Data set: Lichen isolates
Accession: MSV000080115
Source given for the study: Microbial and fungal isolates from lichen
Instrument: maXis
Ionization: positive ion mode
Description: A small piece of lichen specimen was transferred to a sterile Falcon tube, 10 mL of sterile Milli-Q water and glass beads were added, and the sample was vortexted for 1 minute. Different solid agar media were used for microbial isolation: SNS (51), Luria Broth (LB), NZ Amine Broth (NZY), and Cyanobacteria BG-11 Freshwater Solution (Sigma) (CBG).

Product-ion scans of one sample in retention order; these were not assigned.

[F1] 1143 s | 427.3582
137.1388 632
138.8549 643
164.8863 471
169.9672 528
172.9590 540
173.0796 505
177.1299 413
241.2600 528
265.8262 505
275.7460 494
295.3027 471
297.1525 528
333.2828 471
353.2259 425
369.3902 505
373.2714 402
385.1579 436
385.2367 999
386.2374 436
392.3233 402
392.7610 459
395.2974 574
405.9895 517
407.3461 425
408.2745 551
425.2739 620
425.3243 815
425.3788 368

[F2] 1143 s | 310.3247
81.0570 303
111.1179 217
114.1276 314
135.9458 223
143.8356 263
149.0206 308
150.0233 217
156.1324 217
170.0943 246
175.0330 228
184.1649 240
184.2054 234
195.0243 234
202.0150 303
212.2342 257
215.1991 223
237.7610 268
240.2348 508
241.1395 206
241.2384 251
247.1037 337
251.2949 257
254.2466 320
256.1581 206
264.0573 211
268.2595 525
268.2982 999
269.3088 206
274.1290 206
282.0211 234
283.1151 240
296.0149 223
308.2675 246

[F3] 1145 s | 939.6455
109.0276 467
111.1220 467
173.0767 480
217.0980 571
226.9431 636
267.1613 545
272.9767 467
279.1937 623
304.9670 480
322.7180 687
353.2480 493
371.1707 493
415.3057 519
481.3732 999
487.2116 493
499.3675 662
506.8629 571
513.4711 649
601.3430 558
692.5961 467
715.9728 467
759.8413 532
775.4839 480
801.5281 649
803.1292 662
815.5006 687
816.7515 506
826.0892 636
833.3931 519
834.0022 558
840.3655 584
852.5312 467
876.5413 480
935.8390 597
937.6444 674
937.8577 532

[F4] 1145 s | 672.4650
144.0719 525
149.1348 444
166.0921 484
235.0984 404
250.9415 373
289.1648 434
299.0629 535
300.9692 464
312.3061 545
316.2756 424
364.2249 444
434.3635 363
441.2952 494
503.2845 384
519.3552 363
569.8902 394
602.3488 414
653.5844 373
655.5804 484
656.6052 363
657.6459 404
658.6110 404
659.6431 384
669.4012 404
669.4787 525
669.5868 434
669.6340 605
669.9618 888
670.3750 363
670.4600 999
670.6006 464
670.9471 353

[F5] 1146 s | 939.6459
217.1362 999
265.9586 581
280.8558 890
339.2903 854
415.2938 654
427.3431 509
468.2376 745
523.5823 690
557.4162 672
576.5091 672
583.6707 781
593.9234 981
597.3199 618
644.1651 654
737.5471 708
757.5338 690
768.4740 654
773.8628 745
777.5379 945
781.9785 654
791.4406 745
805.2857 636
809.9803 690
831.6822 817
868.2238 690
896.9113 835
935.7499 636
936.5605 745
937.6972 727

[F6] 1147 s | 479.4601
62.9829 138
117.8529 129
125.1054 167
173.0794 144
211.0962 123
225.1459 302
226.8712 123
228.2313 135
233.9860 138
234.0286 123
240.0990 132
270.1104 120
305.2244 132
321.3240 410
323.3227 123
326.3934 129
327.2569 120
337.1563 126
371.2630 129
382.2417 147
406.3745 123
411.2760 123
413.3937 135
421.3656 601
422.3608 302
422.4219 120
437.3471 156
441.2928 882
442.2994 194
449.6823 126
461.4252 999
462.3789 132
462.4272 613
463.4063 179
477.2774 120
477.3097 314

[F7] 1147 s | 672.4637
48.9924 520
179.1221 427
217.1157 416
253.8506 614
301.2250 396
311.3094 458
316.2580 458
323.8562 541
326.2711 396
337.1604 531
442.2933 489
487.2250 385
489.3845 416
510.8769 406
520.2722 396
535.3426 396
571.5071 385
580.2665 406
602.5739 489
657.6435 406
668.8561 396
669.4574 468
669.5254 416
669.6208 656
669.6686 427
669.9415 874
670.4520 999
670.5958 687
670.6652 510
670.9166 458

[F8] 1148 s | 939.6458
129.9910 711
171.9845 602
197.1905 506
251.2231 534
293.2107 670
301.1776 643
335.2998 520
339.2913 492
343.9595 643
347.9984 547
383.3098 561
396.2805 821
441.2932 999
475.2939 492
487.3715 547
507.0350 670
554.2787 547
561.4805 492
563.3922 575
583.4609 643
621.3336 492
625.3586 506
633.2371 588
711.3497 520
717.8618 506
730.2382 534
813.4814 506
836.5994 561
852.5517 588
855.1630 534
878.8027 561
895.1207 547
934.7430 588
935.1751 561
936.8862 588
937.7819 561

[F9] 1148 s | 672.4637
151.9754 345
218.1058 345
305.1628 418
312.3213 381
319.2746 345
373.2686 472
382.1378 336
395.3579 345
441.2849 672
466.9694 354
470.2740 363
476.8312 327
503.3801 318
507.2277 409
544.4406 327
574.3576 409
591.4202 372
653.9379 327
661.4345 418
666.0301 354
668.6547 636
669.3266 409
669.4006 336
669.4716 799
669.6513 463
669.9586 999
670.4702 327
670.5284 409
670.6443 508

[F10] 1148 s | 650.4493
67.8928 281
85.1042 343
166.0876 461
173.0773 305
217.1051 593
237.1544 320
240.8405 383
243.1564 398
298.2900 336
327.2003 328
339.2899 664
343.9632 406
383.2982 305
383.3371 320
390.3126 320
407.2790 305
441.2917 320
486.7214 320
497.2722 351
539.3303 320
595.4687 312
606.1671 336
614.6443 351
617.0250 422
626.9822 297
629.3416 422
641.2183 336
646.5375 297
647.4391 944
647.5323 305
647.6094 570
647.9487 999
648.4344 539
648.4737 289
648.5794 328
648.9301 601

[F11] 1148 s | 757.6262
68.0831 43
95.0851 40
128.0445 39
135.1213 45
137.1297 70
145.0499 96
146.0525 39
161.1254 39
208.9941 45
210.9928 46
233.7706 45
251.2434 90
296.2003 40
321.3941 39
325.2701 62
326.2783 52
336.1932 42
339.2889 999
340.2882 422
343.2912 60
344.2865 58
395.2836 191
413.2873 312
414.2944 123
414.3627 43
415.3234 61
429.1626 39
440.3964 43
441.3014 173
442.3030 70
737.5557 46
744.8209 41
753.4587 40
753.5176 51
754.5214 40
755.6691 48

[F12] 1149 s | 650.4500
96.0865 279
137.1183 279
147.8911 342
179.1068 251
207.0938 307
215.1415 433
217.0666 433
217.1098 293
221.1346 356
320.7452 384
325.3383 251
339.2913 489
340.2820 293
376.1545 377
383.3234 300
396.6731 251
453.4312 251
482.9091 286
483.0491 279
502.1175 384
527.2933 279
530.3277 251
548.4653 286
580.4598 405
600.2235 307
620.1538 335
647.4457 999
647.9339 873
648.1187 286
648.4349 510
648.9475 300
